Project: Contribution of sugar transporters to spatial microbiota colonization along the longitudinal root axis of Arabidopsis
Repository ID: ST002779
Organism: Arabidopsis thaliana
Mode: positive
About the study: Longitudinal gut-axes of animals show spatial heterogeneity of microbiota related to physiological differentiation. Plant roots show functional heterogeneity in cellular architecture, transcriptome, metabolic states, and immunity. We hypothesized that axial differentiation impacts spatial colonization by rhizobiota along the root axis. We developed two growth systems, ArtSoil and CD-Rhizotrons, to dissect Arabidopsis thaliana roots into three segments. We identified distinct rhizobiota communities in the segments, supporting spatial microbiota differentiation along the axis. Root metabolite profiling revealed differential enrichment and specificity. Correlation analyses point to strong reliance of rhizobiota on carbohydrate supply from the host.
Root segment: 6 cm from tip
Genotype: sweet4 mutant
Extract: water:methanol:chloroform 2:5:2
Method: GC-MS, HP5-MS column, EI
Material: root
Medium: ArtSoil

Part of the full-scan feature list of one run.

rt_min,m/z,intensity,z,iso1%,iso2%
5.62,249.0,2.9e3,-,-,-
5.62,144.0,4.8e3,1,17,-
5.62,116.0,3.1e3,-,-,-
5.63,129.0,2.9e3,-,-,-
5.63,265.0,3.3e3,1,29,28
5.65,82.1,2.7e3,-,-,-
5.65,85.1,1.3e4,-,-,-
5.65,98.0,3.6e3,-,-,-
5.65,83.1,3.3e3,-,-,-
5.66,84.1,8.3e3,-,-,-
5.66,89.0,6.8e3,-,-,-
5.68,104.0,7.5e3,-,-,-
5.68,119.0,4.5e3,-,-,-
5.71,85.1,7.0e3,-,-,-
5.71,84.1,4.8e3,-,-,-
5.71,99.1,3.0e3,-,-,-
5.74,70.1,1.2e4,-,-,-
5.74,113.1,8.5e3,-,-,-
5.74,112.1,5.7e3,-,-,-
5.75,167.0,2.8e3,1,21,-
5.77,129.0,6.2e3,-,-,-
5.79,83.0,3.0e3,-,-,-
5.79,99.1,6.2e3,-,-,-
5.79,98.1,5.0e3,-,-,-
5.79,87.0,4.2e3,-,-,-
5.81,214.0,2.9e3,1,21,-
5.84,251.0,3.3e3,-,-,-
5.84,98.0,3.3e3,-,-,-
5.86,86.1,1.2e4,-,-,-
5.86,160.1,8.3e3,1,19,9
5.86,117.0,6.2e3,-,-,-
5.86,142.0,3.8e3,-,-,-
5.86,150.0,3.2e3,-,-,-
5.86,89.0,4.0e3,-,-,-
5.86,219.1,3.4e3,1,16,-
5.88,237.1,2.9e3,1,23,20
5.90,179.0,3.0e3,-,-,-
5.93,83.0,3.3e3,-,-,-
5.93,122.0,1.4e4,1,12,10
5.93,136.0,9.9e3,-,-,-
5.93,97.0,5.1e3,-,-,-
5.93,137.0,3.3e3,-,-,-
5.94,96.0,2.8e3,-,-,-
5.94,120.0,2.7e3,-,-,-
5.94,92.0,2.5e3,-,-,-
5.94,241.0,3.0e3,1,14,-
5.95,112.0,8.3e3,-,-,-
5.95,140.0,5.5e3,1,15,-
5.95,180.0,3.7e3,-,-,-
5.95,181.0,2.0e4,1,9,-
5.95,139.0,4.2e3,-,-,-
5.96,176.9,2.8e3,-,-,-
5.96,191.0,1.3e4,1,21,-
5.96,279.0,8.6e3,1,29,22
5.96,247.0,5.0e3,1,29,24
5.96,193.0,5.0e3,1,21,16
5.96,189.0,4.0e3,-,-,-
5.96,263.0,3.3e3,1,21,-
5.96,265.0,2.5e3,-,-,-
5.98,171.1,4.6e3,1,12,-
5.99,154.0,7.5e3,1,20,11
5.99,87.0,4.7e3,-,-,-
5.99,113.1,4.1e3,-,-,-
5.99,115.0,3.6e3,-,-,-
6.03,99.1,5.9e3,-,-,-
6.04,98.0,3.9e3,-,-,-
6.09,174.0,2.3e4,1,14,5
6.09,115.0,5.2e3,-,-,-
6.09,89.0,4.6e3,-,-,-
6.10,228.0,5.4e3,1,20,11
6.10,97.1,5.4e3,-,-,-
6.10,128.1,6.2e3,-,-,-
6.12,98.0,3.8e3,-,-,-
6.13,166.0,2.7e3,1,16,-
6.13,70.1,1.3e4,-,-,-
6.13,84.1,1.1e4,-,-,-
6.13,113.1,8.7e3,-,-,-
6.13,151.0,8.1e3,1,15,-
6.13,99.1,5.2e3,-,-,-
6.13,112.1,3.4e3,-,-,-
6.13,83.0,2.5e3,-,-,-
6.16,265.1,5.0e3,1,29,18
6.16,279.1,1.7e4,1,31,24
6.16,133.0,1.0e4,-,-,-
6.16,189.0,9.9e3,1,21,-
6.16,193.0,9.8e3,1,19,13
6.16,247.0,9.5e3,1,27,25
6.16,174.1,9.2e3,-,-,-
6.16,263.0,6.3e3,1,31,-
6.16,177.0,5.8e3,1,21,28
6.16,140.1,4.3e3,-,-,-
6.16,96.0,3.3e3,-,-,-
6.16,205.0,3.1e3,-,-,-
6.16,175.0,3.0e3,-,-,-
6.16,211.0,2.7e3,1,13,-
6.16,203.0,2.5e3,-,-,-
6.16,124.0,2.4e3,-,-,-
6.18,187.1,4.4e3,1,16,-
6.18,104.0,3.4e3,-,-,-
6.19,113.1,3.3e3,-,-,-
6.19,71.1,1.5e4,-,-,-
6.19,85.1,1.2e4,-,-,-
6.19,84.1,4.2e3,-,-,-
6.22,88.1,2.3e4,-,-,-
6.22,87.0,6.1e3,-,-,-
6.22,61.0,5.4e3,-,-,-
6.22,128.0,2.5e3,-,-,-
6.22,101.0,9.7e3,-,-,-
6.22,102.0,7.9e3,-,-,-
6.22,129.0,7.5e3,-,-,-
6.22,115.0,6.2e3,-,-,-
6.22,203.0,4.7e3,1,22,15
6.22,175.0,4.1e3,-,-,-
6.27,285.0,2.8e3,1,28,10
6.27,174.1,8.4e3,-,-,-
6.28,221.0,2.8e3,1,26,17
6.29,197.1,2.6e3,-,-,-
6.30,251.0,2.5e3,1,23,-
6.31,117.0,1.5e4,-,-,-
6.31,132.0,7.7e3,-,-,-
6.31,129.0,3.9e3,-,-,-
6.31,146.1,3.7e3,-,-,-
6.31,145.0,2.9e3,-,-,-
6.35,105.0,5.1e3,-,-,-
6.37,177.1,1.4e4,1,19,12
6.37,205.1,1.2e4,1,20,-
6.37,133.0,9.4e3,-,-,-
6.37,161.0,5.8e3,1,20,14
6.38,191.0,4.3e3,-,-,-
6.38,281.1,9.8e3,1,27,17
6.38,193.0,7.2e3,1,23,16
6.38,237.0,6.7e3,-,-,-
6.41,146.1,3.0e3,-,-,-
6.43,173.1,4.1e3,-,-,-
6.44,129.1,3.5e3,-,-,-
6.45,144.0,3.1e3,-,-,-
6.46,201.1,1.1e4,1,18,7
6.46,160.1,7.1e3,1,15,-
6.46,117.0,6.8e3,-,-,-
6.46,145.0,5.8e3,-,-,-
6.46,98.1,4.3e3,-,-,-
6.46,83.1,4.1e3,-,-,-
6.50,154.0,7.7e3,1,18,30
6.50,146.1,5.6e3,-,-,-
6.52,170.0,6.2e3,1,17,-
6.52,120.0,2.9e3,-,-,-
6.52,217.1,9.0e3,1,20,9
6.53,102.0,3.1e3,-,-,-
6.57,117.0,5.8e3,-,-,-
6.57,173.1,4.6e3,-,-,-
6.57,155.0,3.3e3,-,-,-
6.57,154.0,1.4e4,-,-,-
6.62,83.1,1.9e4,-,-,-
6.62,117.0,1.2e4,-,-,-
6.62,159.1,1.2e4,-,-,-
6.62,129.0,8.9e3,-,-,-
6.62,143.0,6.9e3,-,-,-
6.62,111.0,5.0e3,-,-,-
6.62,160.0,4.9e3,-,-,-
6.62,109.1,4.5e3,-,-,-
6.62,145.1,1.2e4,-,-,-
6.62,70.1,9.2e3,-,-,-
6.62,84.1,7.0e3,-,-,-
6.62,115.0,6.8e3,-,-,-
6.62,146.1,4.2e3,-,-,-
6.62,173.1,4.2e3,1,22,-
6.62,67.0,3.5e3,-,-,-
6.62,99.0,3.0e3,-,-,-
6.63,71.1,2.0e4,-,-,-
6.63,85.1,1.4e4,-,-,-
6.63,113.1,1.0e4,1,16,-
6.63,89.0,2.5e3,-,-,-
6.65,136.0,1.2e4,1,10,4
6.67,187.1,2.3e4,1,17,6
6.67,103.0,2.0e4,-,-,-
6.67,244.0,9.7e3,1,20,10
6.67,151.0,5.7e3,-,-,-
6.67,104.0,3.2e3,-,-,-
6.67,152.0,2.5e3,-,-,-
6.69,190.1,8.6e3,-,-,-
6.69,71.1,8.5e3,-,-,-
6.69,100.0,6.3e3,-,-,-
6.69,93.9,3.2e3,-,-,-
6.69,191.1,2.9e3,-,-,-
6.69,101.1,2.5e3,-,-,-
6.69,84.0,2.4e3,-,-,-
6.69,85.1,5.1e3,-,-,-
6.69,218.1,4.3e3,-,-,-
6.69,128.0,3.3e3,-,-,-
6.70,204.1,3.3e3,-,-,-
6.74,217.0,2.6e3,-,-,-
6.77,71.1,4.2e3,-,-,-
6.77,85.0,2.8e3,-,-,-
6.86,155.0,1.0e4,1,16,10
6.86,240.0,8.8e3,1,20,9
6.86,225.0,8.3e3,-,-,-
6.86,332.1,6.5e3,1,25,10
6.86,88.0,5.3e3,-,-,-
6.86,278.1,5.0e3,1,26,17
6.86,221.0,4.9e3,-,-,-
